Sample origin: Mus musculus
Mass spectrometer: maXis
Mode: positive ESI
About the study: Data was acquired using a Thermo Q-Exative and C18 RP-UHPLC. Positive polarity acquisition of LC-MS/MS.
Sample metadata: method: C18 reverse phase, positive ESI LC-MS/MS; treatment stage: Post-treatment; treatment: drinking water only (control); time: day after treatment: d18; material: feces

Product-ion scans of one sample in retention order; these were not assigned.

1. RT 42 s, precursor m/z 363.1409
# ProductMz | Relative
304.0926 | 100.0
278.1117 | 46.0
260.1022 | 41.5
305.0955 | 26.4
176.0690 | 25.0
141.0665 | 23.8
232.1045 | 20.9
279.1161 | 19.2
110.0703 | 16.1
318.2140 | 16.0
84.0784 | 15.3
112.0780 | 13.9
231.0814 | 13.9
261.1065 | 13.6
276.0973 | 13.1
231.0728 | 12.7
122.0599 | 12.4
147.0403 | 12.4
186.0839 | 12.0
211.1463 | 12.0
124.0385 | 11.5
178.0463 | 11.5

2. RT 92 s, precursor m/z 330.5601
# ProductMz | Relative
162.0550 | 100.0
264.0169 | 30.2
282.0282 | 26.2
202.0195 | 21.0
246.0076 | 17.4
208.0590 | 16.9
163.0571 | 15.6
220.0273 | 15.6
218.0134 | 11.5
224.0221 | 10.2
144.0447 | 8.7
206.0125 | 8.7
254.0363 | 8.3
236.0268 | 8.3
256.0480 | 7.7
300.0380 | 7.5
192.0341 | 7.4
116.0473 | 7.2
234.0088 | 6.6
210.0453 | 6.5
164.0680 | 5.8
238.0387 | 5.6

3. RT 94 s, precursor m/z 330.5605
# ProductMz | Relative
162.0555 | 100.0
282.0292 | 26.2
264.0180 | 24.0
246.0070 | 18.7
202.0171 | 17.0
220.0274 | 11.7
224.0239 | 11.4
144.0441 | 9.9
238.0393 | 9.6
163.0584 | 8.5
206.0119 | 7.8
236.0241 | 7.1
208.0612 | 7.0
218.0116 | 6.4
256.0481 | 6.0
210.0433 | 5.8
174.0218 | 5.3
116.0487 | 5.2
200.0031 | 4.8
190.0493 | 4.4
134.0596 | 4.4
254.0350 | 4.3

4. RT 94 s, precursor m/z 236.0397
# ProductMz | Relative
162.0555 | 100.0
144.0435 | 46.8
134.0589 | 21.8
220.0274 | 21.4
206.0112 | 17.9
116.0483 | 16.9
202.0178 | 16.1
190.0173 | 11.3
148.0396 | 11.1
218.0104 | 10.9
146.0610 | 9.4
203.0171 | 9.0
208.0308 | 9.0
231.9678 | 9.0
200.0023 | 8.6
223.0147 | 8.5
219.9679 | 8.3
174.0199 | 7.5
210.0475 | 7.1
207.9637 | 6.9
164.0675 | 6.1
224.0236 | 6.1

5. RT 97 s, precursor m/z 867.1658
# ProductMz | Relative
453.0599 | 100.0
471.0699 | 26.3
454.0620 | 23.2
282.0276 | 7.1
472.0723 | 6.7
455.0640 | 4.2
264.0167 | 3.5
246.0074 | 3.5

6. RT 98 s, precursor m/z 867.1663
# ProductMz | Relative
453.0604 | 100.0
471.0711 | 25.8
454.0631 | 22.8
282.0288 | 7.6
472.0730 | 5.9
455.0646 | 4.2
264.0178 | 3.9

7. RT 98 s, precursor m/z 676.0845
# ProductMz | Relative
469.0325 | 100.0
423.0266 | 38.0
470.0324 | 31.5
397.0463 | 24.6
425.0414 | 20.0
399.0633 | 18.8
451.0223 | 17.8
424.0294 | 14.3
396.0381 | 11.4
381.0512 | 11.1
378.0299 | 9.9
411.0290 | 9.3
379.0343 | 9.0
426.0490 | 7.3
395.0317 | 7.3
467.0355 | 7.2
471.0323 | 6.4
295.0892 | 6.3
401.0648 | 6.0
208.0623 | 5.9
468.0408 | 5.8
400.0625 | 5.7

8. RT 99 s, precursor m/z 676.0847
# ProductMz | Relative
469.0319 | 100.0
470.0329 | 36.3
423.0276 | 28.7
397.0478 | 27.2
379.0338 | 23.1
399.0626 | 18.8
425.0407 | 17.2
451.0220 | 14.2
396.0388 | 12.4
398.0547 | 11.2
467.0377 | 9.8
471.0317 | 8.1
378.0295 | 7.3
468.0339 | 6.9
424.0288 | 6.7
381.0516 | 6.3
426.0366 | 6.1
411.0331 | 6.1
162.0547 | 6.0
400.0678 | 5.9
452.0244 | 5.4
262.0602 | 5.3

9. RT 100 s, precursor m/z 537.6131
# ProductMz | Relative
162.0554 | 100.0
453.0600 | 46.1
208.0606 | 43.0
282.0288 | 41.0
190.0497 | 29.6
264.0177 | 28.9
246.0077 | 16.2
471.0683 | 15.6
163.0578 | 12.4
454.0622 | 11.6
191.0535 | 4.9
236.0370 | 4.5
209.0638 | 4.3
283.0327 | 4.3
472.0712 | 3.5
300.0381 | 3.5
265.0212 | 3.1

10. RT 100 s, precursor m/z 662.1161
# ProductMz | Relative
453.0602 | 100.0
282.0281 | 77.9
264.0179 | 42.5
471.0705 | 28.7
454.0622 | 25.0
246.0070 | 20.3
162.0560 | 16.1
439.0706 | 14.1
208.0598 | 10.0
300.0368 | 8.7
472.0721 | 8.3
455.0652 | 7.2
283.0304 | 6.3
190.0474 | 6.1
265.0223 | 5.2
273.0289 | 5.2
252.0208 | 4.6
247.0097 | 4.3
411.0802 | 4.3
457.0608 | 3.8
163.0595 | 3.1

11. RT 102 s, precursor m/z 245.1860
# ProductMz | Relative
162.0550 | 100.0
202.0173 | 23.0
144.0452 | 21.8
220.0275 | 16.4
134.0613 | 13.6
206.0131 | 11.7
224.0230 | 10.6
174.0219 | 9.3
238.0382 | 9.3
163.0604 | 9.1
200.0027 | 8.9
116.0485 | 8.7
184.0091 | 8.2
192.0336 | 7.8
236.0233 | 6.5
218.0130 | 5.6
210.0445 | 5.0
190.0156 | 4.8
86.0958 | 4.5
149.0468 | 3.9
156.0775 | 3.9
178.9903 | 3.7

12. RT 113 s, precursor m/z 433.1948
# ProductMz | Relative
230.0423 | 100.0
163.0374 | 33.6
225.0757 | 30.5
162.0551 | 27.7
264.0151 | 15.4
163.0572 | 13.8
265.0202 | 11.7
282.0305 | 10.1
190.0526 | 9.5
225.1092 | 8.8
227.1068 | 8.7
246.0072 | 8.7
238.0395 | 8.5
297.0774 | 8.5
164.0430 | 7.8
208.0578 | 7.5
119.0511 | 7.1
351.1352 | 7.0
148.0530 | 6.7
256.0466 | 6.7
231.0508 | 6.0
226.0761 | 5.9

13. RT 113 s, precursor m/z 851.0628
# ProductMz | Relative
230.0426 | 100.0
644.0267 | 13.4
231.0457 | 12.2
438.0834 | 5.8
228.0829 | 5.6
644.0737 | 5.5
510.4602 | 4.8
231.1106 | 4.6
239.1022 | 4.6
535.5450 | 4.6
723.8401 | 4.5
594.1301 | 4.3
162.0506 | 4.3
522.5320 | 4.2
418.0700 | 4.1
450.0092 | 4.1
542.1810 | 4.1
841.0690 | 4.1
381.1069 | 4.0
536.4932 | 4.0
546.9686 | 4.0
607.2657 | 4.0

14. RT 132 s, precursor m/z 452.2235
# ProductMz | Relative
183.0866 | 100.0
233.1040 | 44.4
250.1365 | 34.6
110.0699 | 32.5
136.0759 | 22.5
195.0824 | 20.7
264.1263 | 19.8
326.0710 | 17.6
114.0593 | 17.2
239.1056 | 17.2
233.1293 | 16.6
122.0744 | 16.1
249.0624 | 16.1
398.8707 | 16.1
311.0771 | 16.0
197.1593 | 15.5
232.0452 | 15.5
207.1846 | 15.3
113.0362 | 15.1
195.0130 | 15.1
375.9285 | 15.1
170.0467 | 14.9

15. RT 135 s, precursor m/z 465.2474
# ProductMz | Relative
237.0990 | 100.0
208.0728 | 42.3
191.0912 | 34.2
209.1055 | 30.3
239.1117 | 18.9
110.0665 | 17.8
181.0996 | 13.6
116.0721 | 13.5
323.1876 | 12.6
167.0888 | 12.2
157.0751 | 11.5
141.1086 | 11.3
206.1243 | 11.0
238.0987 | 11.0
322.1897 | 11.0
210.1068 | 10.4
215.0825 | 10.3
234.0749 | 10.3
360.1253 | 10.3
134.0370 | 10.1
391.4807 | 10.1
152.0360 | 10.0

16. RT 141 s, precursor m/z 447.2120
# ProductMz | Relative
177.0544 | 100.0
145.0278 | 46.6
175.0385 | 13.8
178.0556 | 13.7
120.0778 | 12.4
311.0908 | 12.0
147.0456 | 8.6
117.0296 | 7.7
136.0739 | 7.6
382.2064 | 7.2
198.1235 | 6.4
158.0634 | 6.3
313.1000 | 6.2
359.1068 | 6.1
155.1180 | 6.0
239.0902 | 5.6
265.1576 | 5.5
102.0573 | 5.3
323.0904 | 5.3
84.0827 | 5.2
187.1042 | 5.2
201.1224 | 5.2

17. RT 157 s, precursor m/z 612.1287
# ProductMz | Relative
421.0695 | 100.0
266.0339 | 66.7
248.0218 | 56.8
230.0134 | 34.3
422.0734 | 28.1
439.0767 | 23.7
249.0263 | 10.0
267.0360 | 9.0
284.0441 | 8.3
231.0192 | 7.6
440.0803 | 7.0
420.1271 | 6.6
129.1021 | 6.1
146.0618 | 5.6
423.0791 | 4.8
226.0968 | 4.2
202.0155 | 3.8
424.1058 | 3.6
281.0670 | 3.4
422.1367 | 3.3
110.0749 | 3.3
222.0443 | 3.3

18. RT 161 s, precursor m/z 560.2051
# ProductMz | Relative
156.0114 | 100.0
271.0312 | 91.9
439.1854 | 56.8
422.1571 | 54.1
323.0912 | 51.6
201.0536 | 46.1
293.0132 | 42.9
297.1102 | 33.9
272.0327 | 32.4
315.1303 | 26.0
108.0417 | 24.9
273.0254 | 23.4
157.0116 | 22.3
129.0990 | 20.7
213.1238 | 19.6
423.1611 | 19.0
256.0608 | 18.9
130.0853 | 18.7
440.1860 | 17.9
211.1388 | 17.1
185.1683 | 16.4
186.1218 | 16.1

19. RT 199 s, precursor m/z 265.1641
# ProductMz | Relative
134.0464 | 100.0
182.0492 | 97.6
165.0238 | 33.8
131.0699 | 31.3
183.0531 | 21.4
145.0752 | 16.0
140.0292 | 15.8
131.0925 | 15.5
231.0709 | 14.6
164.0704 | 14.0
135.0503 | 13.1
134.0925 | 12.7
149.1137 | 12.7
120.0773 | 12.4
247.2024 | 12.3
121.0553 | 12.2
263.1375 | 11.9
192.0512 | 11.5
134.0072 | 11.1
221.1099 | 11.1
187.0970 | 10.6
84.0810 | 10.4

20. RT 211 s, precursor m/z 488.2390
# ProductMz | Relative
166.0504 | 100.0
138.0550 | 32.3
488.2385 | 24.3
122.0603 | 20.4
167.0521 | 16.6
295.1647 | 15.9
108.0436 | 15.0
126.0541 | 11.2
120.0806 | 10.5
170.1177 | 8.3
110.0705 | 6.7
251.1353 | 6.4
148.0392 | 5.8
116.0706 | 5.0
297.1472 | 5.0
233.1304 | 4.5
166.0855 | 4.5
444.2043 | 4.5
197.1288 | 4.4
341.1702 | 4.2
147.0771 | 4.0
109.0996 | 3.9

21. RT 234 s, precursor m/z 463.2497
# ProductMz | Relative
391.2295 | 100.0
463.2505 | 72.7
392.2314 | 28.9
461.2975 | 16.0
150.0580 | 10.8
110.0701 | 10.0
393.2321 | 6.1
192.1027 | 6.0
133.0332 | 5.9
137.0598 | 5.7
405.2398 | 5.5
238.1135 | 4.8
131.0894 | 4.7
158.0707 | 4.7
84.0790 | 4.6
157.0984 | 4.5
181.1015 | 4.3
333.1819 | 4.3
228.0799 | 4.2
155.0859 | 4.2
153.0964 | 4.1
361.1541 | 3.9

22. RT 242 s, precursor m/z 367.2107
# ProductMz | Relative
367.2073 | 100.0
121.0685 | 22.4
138.0558 | 21.5
365.1932 | 20.9
146.0957 | 20.6
323.1708 | 18.2
137.0960 | 18.0
157.1010 | 18.0
114.0529 | 17.8
131.0829 | 17.2
135.1170 | 17.1
181.0580 | 17.1
135.0776 | 16.5
159.0019 | 16.3
110.0599 | 16.0
161.1011 | 15.9
171.1162 | 14.5
192.1006 | 14.5
349.2078 | 14.2
320.0537 | 14.1
365.2769 | 14.1
190.0874 | 13.5

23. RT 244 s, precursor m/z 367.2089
# ProductMz | Relative
367.2080 | 100.0
145.1004 | 18.5
145.0758 | 17.1
133.1041 | 16.3
168.0961 | 15.3
349.2457 | 15.1
173.0690 | 15.0
146.0566 | 14.8
351.2150 | 14.1
349.1994 | 13.9
197.1306 | 13.5
197.0949 | 13.4
206.1203 | 13.4
225.1668 | 13.3
257.2128 | 13.0
233.1531 | 12.7
93.0720 | 12.4
347.1803 | 12.3
194.1172 | 12.2
303.1998 | 12.2
107.0461 | 11.8
91.0542 | 11.6

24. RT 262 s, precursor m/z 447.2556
# ProductMz | Relative
375.2340 | 100.0
447.2555 | 78.1
376.2378 | 20.2
377.2372 | 5.5
88.0201 | 4.8
136.0599 | 4.4
95.0837 | 4.0
131.0838 | 3.8
177.0527 | 3.8
279.2317 | 3.3
414.3368 | 3.2
135.0779 | 3.0

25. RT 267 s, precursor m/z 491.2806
# ProductMz | Relative
491.2801 | 100.0
419.2591 | 97.3
420.2623 | 24.7
433.2740 | 5.8
475.3129 | 4.5
131.0860 | 4.4
165.0517 | 4.1
107.0473 | 4.0
130.0858 | 3.9
189.1624 | 3.9
126.0895 | 3.7
201.1229 | 3.5
351.1816 | 3.4
243.1355 | 3.4
407.3871 | 3.2
318.2778 | 3.2

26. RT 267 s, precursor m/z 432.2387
# ProductMz | Relative
229.0545 | 100.0
228.0464 | 95.3
230.0581 | 13.2
160.0409 | 9.8
146.0265 | 9.6
137.0583 | 9.3
355.2640 | 7.3
417.0839 | 7.2
159.1138 | 7.1
240.1010 | 7.1
147.1176 | 6.5
414.2291 | 6.4
300.1281 | 6.3
171.1141 | 6.1
293.2158 | 6.1
373.0966 | 5.7
109.0970 | 5.5
432.2367 | 5.3
368.2215 | 5.3
389.0952 | 5.2
162.0563 | 5.1
173.1313 | 5.0

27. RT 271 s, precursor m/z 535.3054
# ProductMz | Relative
535.3048 | 100.0
463.2840 | 67.9
464.2895 | 9.8
533.3646 | 5.3
533.3511 | 5.0
465.2866 | 4.5
116.0677 | 3.6
479.3388 | 3.6
121.0982 | 3.5
206.1187 | 3.4
189.1279 | 3.0
149.0608 | 2.9
129.1019 | 2.9
209.1058 | 2.7
286.1307 | 2.7
463.2329 | 2.7
451.3116 | 2.6
159.0881 | 2.6
180.1042 | 2.6
447.2335 | 2.6
148.0551 | 2.5
255.1136 | 2.5

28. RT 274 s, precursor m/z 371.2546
# ProductMz | Relative
371.2520 | 100.0
105.0678 | 93.5
353.2451 | 88.9
133.1025 | 85.9
199.1470 | 83.1
159.1151 | 79.4
187.1449 | 64.4
147.1159 | 61.5
177.1255 | 60.5
183.1153 | 60.1
119.0849 | 59.1
121.0988 | 58.3
157.1031 | 56.9
145.1011 | 55.7
252.1843 | 54.0
131.0834 | 53.0
213.1613 | 50.6
107.0850 | 49.4
197.1299 | 49.1
95.0854 | 48.4
211.1471 | 47.0
270.1958 | 47.0

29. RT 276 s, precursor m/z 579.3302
# ProductMz | Relative
579.3320 | 100.0
507.3103 | 53.3
508.3092 | 18.9
267.1669 | 12.7
577.3408 | 10.8
577.3883 | 10.0
310.1709 | 9.8
337.1118 | 9.1
136.0621 | 7.5
277.1495 | 7.4
577.2834 | 7.1
479.2790 | 6.8
177.0559 | 6.7
207.1344 | 6.7
224.0999 | 6.5
351.0834 | 6.5
545.2881 | 6.5
167.0690 | 6.1
289.1242 | 6.1
161.0580 | 6.1
327.1536 | 6.0
289.1783 | 5.8

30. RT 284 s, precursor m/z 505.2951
# ProductMz | Relative
505.2943 | 100.0
433.2748 | 72.2
434.2772 | 21.7
503.2993 | 5.7
149.0943 | 5.4
355.2597 | 4.4
197.1358 | 4.1
171.1155 | 4.1
107.0890 | 4.1
145.1035 | 3.8
187.1057 | 3.7
213.1611 | 3.6
79.0536 | 3.4
241.1914 | 3.3
95.0860 | 3.2
447.2932 | 3.2
503.2581 | 3.2
295.2415 | 3.2
399.1977 | 3.1
159.1183 | 3.0
105.0703 | 3.0
179.0702 | 2.9

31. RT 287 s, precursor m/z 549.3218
# ProductMz | Relative
549.3204 | 100.0
477.3000 | 50.4
478.3061 | 17.8
547.3576 | 6.9
547.3215 | 4.5
184.0739 | 4.0
116.0693 | 2.5
529.3453 | 2.5
133.0957 | 2.4
381.2990 | 2.3
120.0787 | 2.2
289.1594 | 2.2
479.3066 | 2.2
533.3350 | 2.2
449.7073 | 2.2
294.0738 | 2.1
147.1195 | 2.1
201.1257 | 2.1
547.1469 | 2.1
145.0266 | 2.1
250.1585 | 2.1
241.1534 | 2.0

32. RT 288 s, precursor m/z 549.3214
# ProductMz | Relative
549.3205 | 100.0
477.3000 | 36.2
547.3545 | 15.1
478.3043 | 11.4
177.0538 | 7.7
479.3009 | 5.7
419.2520 | 4.5
116.0714 | 4.0
431.3111 | 3.7
201.1670 | 3.5
145.0270 | 3.4
455.3062 | 3.4
529.3502 | 3.4
150.0974 | 3.3
430.2993 | 3.2
272.1781 | 3.1
159.1213 | 2.7
349.0948 | 2.7
379.2892 | 2.7
301.1557 | 2.7
250.1309 | 2.6
137.0585 | 2.6

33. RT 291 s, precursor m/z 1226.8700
# ProductMz | Relative
373.2717 | 100.0
355.2612 | 75.7
374.2748 | 25.0
356.2642 | 19.0
391.2816 | 16.4
337.2507 | 6.2
392.2848 | 4.4
817.5738 | 3.4
409.2911 | 3.2
357.2674 | 3.1
375.2777 | 3.1

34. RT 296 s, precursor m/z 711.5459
# ProductMz | Relative
379.2937 | 100.0
361.2829 | 66.7
362.2885 | 27.5
380.2983 | 25.9
355.2413 | 18.2
344.2544 | 14.2
303.1660 | 9.1
381.2584 | 8.5
381.2260 | 8.1
109.1023 | 6.8
159.0782 | 6.8
351.2110 | 6.6
291.2119 | 6.5
345.2610 | 6.4
273.1620 | 6.4
207.0661 | 6.3
373.2702 | 6.2
378.2749 | 6.2
361.3301 | 5.4
381.2997 | 5.4
263.1388 | 5.4
346.2641 | 5.3

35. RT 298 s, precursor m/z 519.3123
# ProductMz | Relative
519.3105 | 100.0
447.2908 | 80.1
448.2931 | 17.6
215.1171 | 8.3
328.1997 | 5.3
200.1425 | 5.1
197.1259 | 5.1
197.1077 | 4.6
227.1517 | 4.4
449.2963 | 3.4
171.0914 | 3.0
279.1678 | 2.5
144.0803 | 2.5

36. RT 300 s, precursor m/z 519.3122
# ProductMz | Relative
519.3116 | 100.0
447.2913 | 70.9
448.2934 | 19.6
449.2979 | 3.4

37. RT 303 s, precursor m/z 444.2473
# ProductMz | Relative
138.0907 | 100.0
251.1747 | 45.3
207.1483 | 26.7
140.1067 | 24.4
139.0942 | 19.3
122.0590 | 17.0
252.1774 | 14.6
444.2484 | 14.1
124.0765 | 7.7
179.1515 | 7.6
233.1620 | 7.4
279.1671 | 7.3
105.0673 | 5.4
235.1466 | 5.0
259.1417 | 4.8
148.0753 | 4.6
159.1152 | 4.6
208.1487 | 4.6
124.1126 | 4.3
228.1070 | 4.3
297.1797 | 4.2
166.0887 | 4.2

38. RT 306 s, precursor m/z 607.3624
# ProductMz | Relative
607.3628 | 100.0
535.3434 | 23.4
536.3476 | 11.8
289.1523 | 6.9
166.0840 | 6.0
168.1006 | 5.9
271.1419 | 5.7
177.0535 | 4.7
293.1872 | 4.5
537.3466 | 3.8
487.2621 | 3.7
605.3518 | 3.7
477.3004 | 3.1
287.1256 | 3.0
264.1515 | 2.8
592.3611 | 2.6
257.1578 | 2.6
145.0339 | 2.5
535.4153 | 2.4
229.1349 | 2.4
273.1236 | 2.4
317.1571 | 2.4

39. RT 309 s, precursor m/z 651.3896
# ProductMz | Relative
651.3879 | 100.0
579.3715 | 20.6
337.2334 | 13.0
487.2718 | 7.8
567.2288 | 7.6
580.3727 | 7.1
335.2216 | 6.2
338.2332 | 5.6
313.2430 | 4.7
339.1849 | 4.7
123.0776 | 4.5
459.3206 | 4.1
611.2778 | 4.1
177.0569 | 4.0
303.1696 | 4.0
337.1541 | 4.0
244.1316 | 4.0
367.2284 | 3.9
586.2448 | 3.9
451.2601 | 3.8
250.1556 | 3.7
245.1249 | 3.5

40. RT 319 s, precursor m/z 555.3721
# ProductMz | Relative
131.0700 | 100.0
455.3100 | 37.4
103.0759 | 23.3
132.0733 | 21.5
456.3111 | 14.9
277.0905 | 12.7
553.3739 | 9.6
81.0712 | 9.4
117.0888 | 9.3
194.1180 | 9.2
149.0988 | 8.8
185.1649 | 8.6
120.0831 | 7.9
275.0729 | 7.5
213.1620 | 7.0
457.3222 | 7.0
454.2983 | 6.5
553.3307 | 6.4
184.0985 | 6.0
211.1451 | 6.0
396.2438 | 5.9
324.2423 | 5.7

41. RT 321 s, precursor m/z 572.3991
# ProductMz | Relative
131.0698 | 100.0
103.0756 | 37.2
505.3323 | 21.9
117.0906 | 16.3
161.0993 | 9.4
142.9363 | 8.6
189.1109 | 8.6
135.1208 | 8.3
99.0787 | 8.2
132.0720 | 7.5
569.3143 | 7.1
136.0745 | 7.0
202.1248 | 6.6
105.0675 | 6.2
175.1340 | 6.2
368.2434 | 6.0
268.1507 | 6.0
247.1512 | 5.7
430.2601 | 5.7
171.1116 | 5.6
308.1524 | 5.5
471.3146 | 5.5

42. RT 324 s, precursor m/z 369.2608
# ProductMz | Relative
369.2589 | 100.0
367.2455 | 16.9
133.1034 | 12.3
353.2519 | 12.3
229.1560 | 11.0
224.1311 | 9.6
211.1477 | 9.4
142.0760 | 9.0
95.0831 | 8.6
159.1172 | 8.6
153.0893 | 8.5
335.3087 | 8.5
221.1146 | 8.3
169.1033 | 7.7
199.1067 | 7.3
99.0452 | 7.2
163.1078 | 7.1
285.1008 | 7.1
190.0807 | 6.2
103.0558 | 6.2
185.1318 | 6.2
289.1886 | 6.2

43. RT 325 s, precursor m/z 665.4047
# ProductMz | Relative
665.4076 | 100.0
593.3902 | 13.8
607.4019 | 4.1
663.3781 | 3.9
367.2474 | 3.7
144.0925 | 3.1
109.1026 | 3.0
569.2496 | 3.0
435.2500 | 3.0
181.1228 | 2.9
340.2473 | 2.9
277.2169 | 2.8
353.2338 | 2.8
295.2293 | 2.6
181.0740 | 2.5
339.2531 | 2.5
131.0502 | 2.4
369.1995 | 2.4
129.0981 | 2.3
206.1356 | 2.3
171.1943 | 2.3
351.1855 | 2.3

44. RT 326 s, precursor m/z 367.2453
# ProductMz | Relative
367.2435 | 100.0
95.0850 | 22.7
334.3058 | 20.9
117.0639 | 15.5
225.1651 | 14.1
335.3107 | 13.8
233.0782 | 12.7
300.1337 | 11.8
269.0827 | 11.7
150.0885 | 11.5
311.2347 | 11.4
91.0564 | 11.2
113.9637 | 11.1
134.0600 | 10.9
173.1304 | 10.9
246.0688 | 10.9
156.0428 | 10.6
176.1563 | 10.6
225.0629 | 10.6
149.1329 | 10.5
216.1032 | 10.5
100.0230 | 10.3

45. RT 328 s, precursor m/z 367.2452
# ProductMz | Relative
367.2434 | 100.0
107.0843 | 22.7
365.2296 | 16.6
159.1147 | 15.5
139.0873 | 13.4
157.0984 | 13.1
148.1214 | 11.9
334.3137 | 10.8
258.1255 | 10.6
351.3366 | 10.6
365.1944 | 10.6
294.1813 | 10.4
171.0410 | 10.3
225.0757 | 10.2
283.1282 | 10.0
95.0909 | 9.9
231.2070 | 9.8
209.1147 | 9.6
301.1920 | 9.6
135.1140 | 9.5
337.2013 | 9.5
348.2915 | 9.5

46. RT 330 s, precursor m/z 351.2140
# ProductMz | Relative
351.2133 | 100.0
119.0830 | 10.4
175.1472 | 9.5
233.0801 | 9.2
182.0411 | 8.7
145.0176 | 8.4
95.0599 | 8.3
145.1004 | 8.1
123.0450 | 7.6
188.1261 | 7.6
282.0312 | 7.6
176.1168 | 7.4
136.0492 | 7.3
107.0515 | 7.3
204.0972 | 7.3
260.7191 | 7.3
169.1302 | 7.1
206.0473 | 7.0
268.2259 | 7.0
294.1985 | 7.0
172.0878 | 6.9
319.1937 | 6.9

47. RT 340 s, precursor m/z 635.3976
# ProductMz | Relative
635.3973 | 100.0
563.3763 | 24.4
564.3800 | 8.6
337.2334 | 1.8
565.3837 | 1.8
325.2373 | 1.0
335.2194 | 0.9

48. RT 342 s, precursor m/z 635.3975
# ProductMz | Relative
635.3969 | 100.0
563.3762 | 24.4
564.3773 | 9.6
565.3791 | 2.3
566.3746 | 1.0
443.2622 | 0.9
447.2822 | 0.9
505.3391 | 0.8
617.3309 | 0.8
339.2569 | 0.8
337.2324 | 0.7

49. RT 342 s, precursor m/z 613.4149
# ProductMz | Relative
131.0699 | 100.0
103.0751 | 35.9
117.0916 | 24.1
611.3732 | 21.3
162.0577 | 19.3
413.2663 | 18.9
132.0695 | 18.1
611.3021 | 16.7
285.0942 | 13.3
356.2625 | 12.9
147.1142 | 12.6
279.2285 | 12.3
423.1981 | 12.2
414.2381 | 11.7
595.3146 | 11.3
611.4678 | 11.1
338.0540 | 10.8
357.1249 | 10.8
337.2452 | 10.2
355.2576 | 10.2
413.2008 | 9.9
309.2543 | 9.8

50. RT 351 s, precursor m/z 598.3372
# ProductMz | Relative
162.0554 | 100.0
208.0604 | 65.7
190.0501 | 47.6
355.2625 | 45.8
163.0584 | 12.3
356.2650 | 11.7
209.0642 | 8.0
191.0541 | 5.6
337.2517 | 3.6

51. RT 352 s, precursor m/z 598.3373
# ProductMz | Relative
162.0552 | 100.0
190.0502 | 59.3
208.0603 | 57.5
355.2633 | 47.1
146.0601 | 23.0
356.2654 | 11.7
163.0584 | 8.7
209.0634 | 5.2
191.0530 | 4.6
245.1556 | 3.8
159.1164 | 3.7
337.2504 | 3.7

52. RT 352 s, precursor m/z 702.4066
# ProductMz | Relative
333.1808 | 100.0
334.1834 | 20.5
287.1749 | 12.1
474.2592 | 11.5
475.2596 | 6.5
402.2366 | 5.0
446.2619 | 4.8
587.3433 | 4.2
229.1549 | 3.6
116.0712 | 3.2
361.1734 | 3.1
315.1689 | 3.0

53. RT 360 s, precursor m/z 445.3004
# ProductMz | Relative
445.3018 | 100.0
131.0685 | 13.5
151.0784 | 10.7
159.1174 | 9.5
85.0288 | 9.3
105.0710 | 8.9
109.1052 | 8.6
268.1779 | 7.7
161.0976 | 7.5
174.1252 | 7.2
188.1441 | 6.9
306.2808 | 6.8
119.0851 | 6.3
149.0997 | 6.1
217.0864 | 6.1
175.1479 | 6.0
165.1288 | 6.0
235.1080 | 6.0
121.1019 | 5.8
171.1185 | 5.8
183.1166 | 5.8
211.1448 | 5.6

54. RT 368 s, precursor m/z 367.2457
# ProductMz | Relative
367.2435 | 100.0
365.2291 | 14.4
197.1228 | 12.3
212.1180 | 11.7
94.0739 | 11.6
103.0558 | 10.8
119.0794 | 10.7
167.1078 | 10.5
96.0860 | 9.9
125.0976 | 9.7
187.1512 | 9.5
161.1311 | 9.0
107.0864 | 8.8
295.1880 | 8.8
141.1298 | 8.5
329.1148 | 8.5
133.0950 | 8.3
145.0990 | 8.3
226.1386 | 8.3
173.0921 | 8.1
213.1848 | 8.0
251.1624 | 8.0

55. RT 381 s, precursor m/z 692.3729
# ProductMz | Relative
692.3704 | 100.0
689.4186 | 11.8
357.2738 | 9.1
135.0794 | 8.2
335.1998 | 7.7
477.3478 | 7.4
690.4224 | 7.4
95.0813 | 6.9
136.0724 | 6.5
381.1934 | 6.4
291.1988 | 6.0
293.2119 | 6.0
353.2630 | 5.7
383.2255 | 5.7
367.2414 | 5.7
365.2267 | 5.6
365.0617 | 5.6
363.2584 | 5.4
390.2428 | 5.4
559.3009 | 5.4
444.2089 | 5.2
606.3703 | 5.1

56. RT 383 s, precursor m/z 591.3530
# ProductMz | Relative
335.2103 | 100.0
222.1282 | 81.4
188.1436 | 71.9
336.2137 | 55.9
363.2051 | 43.4
130.0664 | 30.6
588.3831 | 23.8
355.2631 | 23.4
589.3332 | 22.0
364.2102 | 20.0
120.0795 | 15.9
229.1511 | 15.5
575.3618 | 15.5
185.0901 | 14.8
116.0683 | 14.7
320.2282 | 13.6
187.1470 | 13.5
223.1297 | 13.2
281.1306 | 13.2
219.0974 | 13.1
337.2169 | 12.8
415.2098 | 12.3

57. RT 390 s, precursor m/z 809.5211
# ProductMz | Relative
809.5222 | 100.0
737.5037 | 7.7
738.5016 | 2.8
351.2492 | 2.8
335.2194 | 2.0
131.0706 | 2.0
483.3060 | 1.5
352.2471 | 1.5
203.1383 | 1.1
385.2307 | 1.1
481.2054 | 1.1
481.2806 | 1.0
806.4461 | 1.0
479.2759 | 1.0
189.1117 | 0.9
485.3363 | 0.9
371.2560 | 0.8
739.5018 | 0.8
383.1863 | 0.7
495.3412 | 0.7
221.1531 | 0.7
289.2141 | 0.7

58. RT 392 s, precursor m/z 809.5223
# ProductMz | Relative
809.5231 | 100.0
737.5024 | 5.5
738.5047 | 4.0
351.2530 | 1.1
335.2203 | 1.1
132.0712 | 1.0
187.1486 | 1.0
739.5095 | 0.9
335.1913 | 0.9
481.3330 | 0.8
737.5891 | 0.8
483.3133 | 0.8
364.1809 | 0.8
479.2855 | 0.8
482.3381 | 0.8
515.3054 | 0.7
352.2570 | 0.7
523.2053 | 0.7
501.2991 | 0.7
719.2644 | 0.7
130.0849 | 0.7
302.1590 | 0.7

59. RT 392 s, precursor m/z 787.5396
# ProductMz | Relative
131.0700 | 100.0
103.0748 | 26.3
117.0894 | 17.9
315.1922 | 15.7
175.1331 | 15.3
132.0740 | 14.4
115.0736 | 11.7
189.1151 | 10.7
316.1836 | 9.4
331.2184 | 9.3
351.2565 | 9.3
503.2952 | 9.1
413.2555 | 8.5
616.4349 | 8.5
385.2268 | 7.7
99.0789 | 7.5
98.0998 | 7.3
199.0648 | 7.2
317.1992 | 7.2
424.1039 | 7.1
671.4005 | 7.1
608.4034 | 6.9

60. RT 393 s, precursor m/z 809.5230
# ProductMz | Relative
809.5225 | 100.0
737.5016 | 9.7
738.4999 | 3.1
427.2840 | 2.9
351.2486 | 2.0
481.3272 | 1.8
131.0681 | 1.5
149.0942 | 1.5
581.8387 | 1.4
150.1106 | 1.3
371.2943 | 1.3
483.3223 | 1.3
739.5092 | 1.2
587.2941 | 1.2
581.3018 | 1.2
480.2882 | 1.2
127.9330 | 1.1
132.0748 | 1.1
806.5344 | 1.1
761.0186 | 1.1
793.2654 | 1.1
81.0695 | 1.0

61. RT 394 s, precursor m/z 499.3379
# ProductMz | Relative
499.3390 | 100.0
497.3250 | 34.1
184.0727 | 25.3
479.3083 | 13.1
149.0991 | 10.6
86.0944 | 8.4
107.0817 | 7.7
159.1199 | 7.1
275.1364 | 7.1
185.0799 | 6.4
149.1318 | 6.2
124.0442 | 5.9
275.2387 | 5.9
436.2921 | 5.9
496.3072 | 5.9
250.1523 | 5.7
81.0338 | 5.5
468.7781 | 5.5
121.0990 | 5.4
113.0933 | 5.3
367.2250 | 5.3
431.9388 | 5.3

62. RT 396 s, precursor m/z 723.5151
# ProductMz | Relative
427.2808 | 100.0
319.2233 | 35.7
428.2848 | 27.1
429.2937 | 14.0
320.2252 | 9.8
301.2135 | 9.3
317.2101 | 5.2
425.2652 | 3.7
430.2954 | 3.5
293.2042 | 3.4
315.1971 | 3.3

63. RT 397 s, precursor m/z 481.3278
# ProductMz | Relative
481.3267 | 100.0
397.2717 | 10.6
353.2011 | 9.7
151.0734 | 9.6
398.2732 | 9.1
463.2928 | 6.9
150.0983 | 6.3
333.2409 | 6.3
149.0979 | 5.6
313.2131 | 5.5
217.1595 | 5.4
315.2294 | 4.7
229.1200 | 4.6
95.0715 | 4.5
244.0554 | 4.3
355.2676 | 4.2
479.3226 | 4.2
169.0906 | 4.0
107.0849 | 3.9
435.5239 | 3.9
91.0482 | 3.9
105.0676 | 3.9
